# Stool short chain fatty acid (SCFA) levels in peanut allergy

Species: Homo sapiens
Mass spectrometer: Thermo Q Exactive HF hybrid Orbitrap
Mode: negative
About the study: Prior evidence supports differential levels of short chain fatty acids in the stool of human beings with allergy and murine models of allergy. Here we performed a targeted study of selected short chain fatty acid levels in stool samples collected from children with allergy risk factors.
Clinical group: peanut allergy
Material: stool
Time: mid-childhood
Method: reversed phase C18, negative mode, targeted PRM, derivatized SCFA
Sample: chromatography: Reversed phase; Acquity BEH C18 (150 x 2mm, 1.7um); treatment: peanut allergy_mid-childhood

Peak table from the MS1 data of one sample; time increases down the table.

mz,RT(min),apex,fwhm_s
365.8894,5.16,6.4e3,3
320.8913,5.16,5.6e3,29
160.9147,5.16,3.8e3,7
175.1161,5.16,2.3e4,3
173.1177,5.16,4.2e3,6
390.8748,5.16,3.8e3,4
240.1263,5.17,4.6e3,7
468.8972,5.17,5.3e3,7
189.0296,5.17,4.4e3,3
249.9188,5.17,4.1e3,7
198.0461,5.17,3.7e3,5
180.9229,5.18,8.5e3,4
224.9130,5.18,6.1e3,60
248.8910,5.18,4.0e3,4
256.9210,5.18,3.8e3,2
165.0186,5.18,1.7e4,88
361.9809,5.18,9.0e3,3
369.9984,5.18,9.0e3,5
166.9261,5.18,8.9e3,6
451.0254,5.18,5.4e3,3
438.8743,5.18,4.7e3,4
155.0454,5.18,4.4e3,4
396.9541,5.19,2.0e4,3
398.9516,5.19,1.9e4,3
383.0284,5.19,1.5e4,4
378.0691,5.19,1.3e4,3
383.0379,5.19,1.2e4,3
406.0063,5.19,8.6e3,3
400.9491,5.19,7.5e3,4
387.9441,5.19,7.4e3,4
432.9916,5.19,6.7e3,4
445.0470,5.19,6.6e3,2
287.9133,5.19,6.4e3,13
226.9007,5.19,5.6e3,4
186.0015,5.19,5.2e3,9
399.9697,5.19,5.0e3,3
214.8790,5.20,1.6e4,47
365.0041,5.20,1.4e4,3
457.0127,5.20,7.9e3,4
363.9651,5.20,7.4e3,5
363.0040,5.20,7.3e3,3
375.0928,5.20,6.1e3,3
172.9819,5.20,5.7e3,2
366.9995,5.20,5.6e3,4
154.9320,5.20,5.5e3,14
381.0149,5.20,2.4e4,3
461.0246,5.20,2.0e4,3
371.0063,5.20,1.4e4,4
332.0636,5.20,1.1e4,3
157.8716,5.20,1.1e4,4
391.0224,5.20,1.0e4,3
451.0162,5.20,6.6e3,3
373.0046,5.20,6.3e3,3
283.9544,5.20,6.2e3,26
415.0280,5.20,5.9e3,2
347.0404,5.20,5.9e3,3
290.8989,5.20,5.7e3,17
417.0175,5.20,5.1e3,2
211.0973,5.20,5.0e3,4
249.0305,5.20,4.8e3,13
367.0430,5.20,1.3e4,3
457.9841,5.20,1.1e4,4
465.9602,5.20,7.2e3,4
416.0443,5.20,6.8e3,3
437.9860,5.20,6.1e3,2
380.0067,5.20,5.2e3,1
397.9726,5.21,1.5e4,3
364.9727,5.21,1.1e4,4
278.9217,5.21,8.8e3,56
385.9393,5.21,6.7e3,4
163.0393,5.21,5.2e3,13
258.0387,5.21,4.8e3,15
327.8597,5.21,4.1e3,10
383.0083,5.21,3.7e3,2
180.9306,5.21,5.1e3,3
329.9375,5.21,4.3e3,3
187.9340,5.22,5.2e3,32
171.1020,5.22,4.8e3,26
204.9366,5.22,4.5e3,2
261.0633,5.22,4.2e3,2
179.0344,5.22,4.1e3,5
295.2048,5.22,5.3e3,2
334.8809,5.22,4.8e3,11
231.8712,5.22,4.7e3,3
195.9066,5.22,4.3e3,2
420.2736,5.23,2.4e4,3
157.8717,5.23,1.1e4,12
194.9366,5.23,5.6e3,17
492.8062,5.23,4.7e3,14
218.9701,5.23,4.7e3,30
339.1004,5.23,4.2e3,14
213.0224,5.23,3.9e3,2
191.9309,5.23,7.3e3,30
267.8483,5.23,5.5e3,11
193.9263,5.23,5.2e3,8
319.8881,5.23,4.7e3,6
436.8777,5.23,4.7e3,6
255.8819,5.23,3.8e3,6
401.8857,5.24,6.6e3,30
226.9006,5.24,5.5e3,8
198.1132,5.24,4.3e3,2
300.9195,5.24,4.1e3,2
265.0944,5.24,5.7e3,4
377.8443,5.25,5.6e3,18
379.0877,5.25,4.9e3,2
159.8686,5.25,4.4e3,5
157.0862,5.25,5.2e3,15
416.8473,5.25,4.4e3,6
166.9072,5.25,3.9e3,5
172.9365,5.26,7.6e3,29
411.8553,5.26,6.0e3,8
244.9479,5.26,5.1e3,4
323.9096,5.26,4.2e3,6
340.8866,5.26,4.1e3,6
168.9232,5.26,4.0e3,6
251.0787,5.26,5.6e3,3
204.9664,5.26,4.8e3,12
200.1289,5.26,4.1e3,3
314.0999,5.27,8.4e3,5
365.8896,5.27,5.8e3,20
184.8953,5.27,4.6e3,3
206.0569,5.28,1.2e4,5
320.8913,5.28,6.9e3,29
257.0493,5.28,5.0e3,2
321.9120,5.28,4.8e3,4
464.8791,5.28,4.7e3,2
240.8708,5.28,4.0e3,6
345.8646,5.28,5.9e3,31
316.8751,5.28,5.3e3,3
231.8712,5.28,4.7e3,8
199.0972,5.28,4.4e3,3
376.9042,5.28,4.4e3,6
172.9819,5.28,4.1e3,6
249.0300,5.29,5.0e3,11
489.8717,5.29,4.7e3,6
303.9379,5.29,4.3e3,3
395.9618,5.29,4.2e3,7
174.9156,5.29,4.1e3,4
289.8905,5.29,3.8e3,3
200.9402,5.29,3.7e3,2
428.0927,5.29,2.1e4,4
235.9901,5.29,1.3e4,12
235.8638,5.29,6.1e3,8
261.8927,5.29,5.9e3,28
213.8874,5.29,5.6e3,9
194.9883,5.29,4.8e3,6
198.1132,5.29,4.8e3,12
195.9067,5.29,4.1e3,4
162.8384,5.29,3.8e3,6
164.0458,5.29,5.9e3,12
210.9497,5.29,4.9e3,7
303.1678,5.29,4.8e3,2
287.9141,5.29,4.6e3,4
155.0454,5.29,3.8e3,10
288.9535,5.29,3.8e3,2
350.0766,5.30,8.7e3,5
174.9964,5.30,8.6e3,13
393.8499,5.30,6.1e3,8
324.9429,5.30,4.4e3,7
244.8882,5.30,4.3e3,8
255.9512,5.30,3.7e3,4
215.9263,5.30,3.7e3,4
204.9366,5.30,4.1e3,3
207.9186,5.31,6.4e3,4
256.9209,5.31,4.9e3,6
180.8123,5.31,4.6e3,8
226.0697,5.31,4.5e3,5
163.8967,5.31,4.2e3,17
234.9342,5.31,6.2e3,28
255.8223,5.32,4.4e3,10
196.9435,5.32,3.7e3,6
286.9701,5.32,5.8e3,9
160.9147,5.32,5.1e3,9
283.9545,5.32,4.8e3,6
341.9060,5.33,5.3e3,12
257.8194,5.33,4.2e3,2
255.9220,5.33,5.7e3,29
219.9231,5.34,7.6e3,3
198.8849,5.34,4.7e3,14
263.8896,5.34,4.4e3,4
395.9090,5.34,4.0e3,3
456.2503,5.34,9.0e3,2
180.9230,5.34,8.0e3,7
274.9606,5.35,4.6e3,3
159.8686,5.35,4.6e3,2
321.9119,5.35,4.5e3,4
221.9207,5.35,4.3e3,2
464.8791,5.35,4.1e3,2
333.9299,5.35,3.7e3,7
488.2610,5.35,5.4e3,2
171.0194,5.35,4.8e3,2
171.8312,5.35,4.0e3,4
348.1682,5.36,1.3e4,4
187.8731,5.36,5.2e3,14
353.2027,5.36,5.6e3,2
194.9882,5.36,5.0e3,4
336.8912,5.36,4.7e3,8
410.8131,5.36,4.5e3,11
324.9430,5.36,4.3e3,2
259.0139,5.37,5.2e3,15
255.8819,5.37,4.8e3,3
172.9819,5.37,4.3e3,7
304.0901,5.37,6.8e3,4
244.9479,5.37,5.0e3,13
359.1479,5.37,4.2e3,1
336.1009,5.38,8.2e3,3
350.1839,5.38,7.4e3,2
395.9618,5.38,4.6e3,12
438.8743,5.38,4.0e3,5
201.0765,5.38,3.8e3,2
331.1092,5.38,8.9e3,4
238.0832,5.38,5.6e3,3
186.0015,5.38,4.7e3,20
389.8919,5.38,4.6e3,26
418.8465,5.38,4.0e3,12
401.1320,5.39,5.8e3,6
302.0898,5.39,4.9e3,2
235.9624,5.39,4.6e3,4
175.1161,5.39,6.8e3,3
187.0066,5.39,4.1e3,2
263.8897,5.40,4.0e3,2
283.0873,5.40,7.3e3,3
288.9535,5.40,4.3e3,6
218.9342,5.40,4.2e3,14
390.8749,5.40,4.1e3,2
370.1899,5.41,5.2e3,1
380.0911,5.41,4.1e3,3
256.9209,5.41,4.0e3,4
385.9395,5.41,4.4e3,11
316.8750,5.41,4.2e3,7
154.0138,5.41,4.0e3,2
250.9649,5.42,9.5e3,32
325.9068,5.42,5.0e3,2
334.8809,5.42,4.9e3,3
285.9271,5.42,4.8e3,6
159.0848,5.42,4.7e3,9
462.8795,5.42,4.5e3,5
382.8389,5.42,4.0e3,2
159.8686,5.42,4.0e3,9
224.8034,5.42,3.8e3,2
343.8939,5.42,6.7e3,18
191.1073,5.42,5.0e3,13
161.0449,5.42,4.6e3,22
240.8708,5.42,4.2e3,7
189.0296,5.42,3.7e3,6
180.9230,5.42,7.9e3,6
254.9058,5.42,5.0e3,20
405.8768,5.42,4.1e3,3
321.1460,5.42,4.1e3,4
416.8473,5.42,4.0e3,3
156.9868,5.42,3.7e3,2
321.9120,5.43,5.5e3,11
226.8999,5.43,4.7e3,10
398.8871,5.43,4.1e3,7
223.0472,5.44,7.2e3,3
244.8882,5.44,5.0e3,8
366.1787,5.44,5.1e3,2
362.1113,5.44,5.1e3,2
246.1640,5.44,4.6e3,4
218.9633,5.44,4.5e3,4
257.8194,5.44,4.3e3,6
348.8596,5.45,5.0e3,12
318.8752,5.46,5.1e3,15
196.9465,5.46,1.5e4,8
180.9230,5.46,7.6e3,8
319.9839,5.46,6.7e3,17
194.9882,5.46,4.5e3,5
358.8202,5.46,4.2e3,2
373.9057,5.46,3.9e3,4
336.8911,5.46,3.8e3,3
211.9079,5.46,3.8e3,2
157.8716,5.47,1.0e4,8
412.1633,5.47,5.9e3,3
160.9147,5.47,4.4e3,4
154.0138,5.47,4.3e3,2
154.9457,5.47,4.2e3,10
307.8752,5.47,4.1e3,4
323.9096,5.48,4.8e3,7
492.8063,5.48,4.1e3,7
207.0119,5.48,8.4e3,4
287.9132,5.48,4.5e3,10
320.9586,5.49,1.9e4,3
225.0646,5.49,7.2e3,2
360.0431,5.49,6.2e3,2
189.0296,5.49,4.3e3,4
464.8791,5.49,4.0e3,5
204.9366,5.49,3.9e3,7
298.9419,5.49,3.9e3,6
186.1131,5.49,3.9e3,5
207.9185,5.49,5.0e3,3
395.9090,5.49,4.1e3,6
322.9564,5.50,1.1e4,4
368.9904,5.50,7.1e3,3
180.8125,5.50,6.1e3,11
300.0679,5.50,4.5e3,9
327.8597,5.50,4.5e3,14
249.9188,5.50,4.0e3,6
333.0184,5.50,3.8e3,3
287.0637,5.50,1.7e4,3
260.0447,5.50,1.4e4,3
196.9465,5.50,1.4e4,3
402.8992,5.50,5.4e3,27
284.9250,5.50,3.9e3,2
262.0417,5.51,5.4e3,3
366.1722,5.51,5.0e3,2
387.1151,5.51,4.1e3,2
206.0569,5.51,5.3e3,4
164.0458,5.51,4.7e3,8
410.8131,5.51,3.8e3,2
156.9868,5.51,3.7e3,4
193.9263,5.52,4.6e3,23
255.8819,5.52,4.1e3,10
314.0999,5.52,3.8e3,2
166.9261,5.52,7.5e3,3
354.8964,5.52,6.1e3,23
191.1072,5.52,4.2e3,2
334.8809,5.52,4.1e3,6
217.1080,5.52,3.8e3,1
229.1080,5.52,3.7e3,2
211.0973,5.53,5.5e3,29
239.1288,5.53,5.5e3,27
398.8870,5.53,5.3e3,12
244.8882,5.53,4.9e3,2
154.9320,5.53,4.5e3,11
235.9912,5.53,1.1e4,4
228.9028,5.53,7.6e3,82
174.9970,5.53,7.4e3,3
342.9479,5.53,3.8e3,2
159.8860,5.53,3.7e3,2
392.9521,5.54,7.5e3,8
216.0130,5.54,5.3e3,5
154.0138,5.54,4.9e3,12
225.0619,5.54,5.4e3,30
181.0379,5.55,1.4e4,8
249.0317,5.55,5.7e3,10
226.9006,5.55,4.8e3,2
462.8796,5.55,3.9e3,7
280.9276,5.55,6.7e3,9
199.0972,5.55,4.6e3,5
194.9882,5.55,4.2e3,9
204.9366,5.55,4.0e3,3
178.0253,5.56,7.0e3,9
246.1640,5.56,3.7e3,4
218.0150,5.56,1.0e4,8
277.9402,5.56,6.5e3,9
163.0393,5.56,4.9e3,21
174.9972,5.56,4.6e3,2
385.9395,5.56,4.5e3,2
390.8750,5.56,4.1e3,2
196.9465,5.57,1.5e4,4
174.9142,5.57,8.6e3,16
257.9087,5.57,7.9e3,11
436.8777,5.57,5.0e3,22
248.8910,5.57,4.4e3,11
172.9819,5.57,3.9e3,7
290.9036,5.57,3.8e3,2
264.9096,5.57,3.8e3,4
182.0451,5.57,8.7e3,9
324.9643,5.57,5.3e3,7
201.0765,5.57,4.3e3,7
166.9072,5.57,4.2e3,2
194.9366,5.57,4.1e3,2
224.8035,5.57,3.8e3,2
240.9029,5.57,3.7e3,2
325.9068,5.57,3.7e3,4
222.9836,5.57,5.7e3,28
187.8731,5.57,4.9e3,3
279.9380,5.58,5.7e3,7
163.8967,5.58,3.7e3,2
238.0833,5.58,1.3e4,4
222.8991,5.58,6.3e3,52
352.0768,5.58,5.7e3,4
279.1103,5.58,4.7e3,2
216.9370,5.59,9.6e3,86
342.0324,5.59,6.2e3,4
283.9296,5.59,5.1e3,7
303.9323,5.59,4.5e3,21
218.9343,5.59,4.5e3,2
164.0346,5.59,4.4e3,17
329.9376,5.59,4.1e3,8
226.0697,5.59,3.8e3,2
428.0927,5.59,2.3e4,3
283.9544,5.59,4.8e3,4
360.1054,5.60,1.9e4,3
180.0844,5.60,7.6e3,5
236.0677,5.60,4.4e3,2
340.8865,5.60,4.2e3,9
388.0381,5.61,6.9e3,4
350.0766,5.61,6.4e3,3
310.0216,5.61,6.2e3,4
318.8752,5.61,5.0e3,9
342.9480,5.61,4.7e3,4
182.9210,5.61,6.2e3,46
214.1073,5.61,5.6e3,9
321.0538,5.61,4.9e3,4
231.8713,5.61,3.7e3,2
395.9090,5.62,3.9e3,5
166.9261,5.62,7.8e3,11
226.9006,5.62,4.9e3,7
171.0193,5.62,4.6e3,4
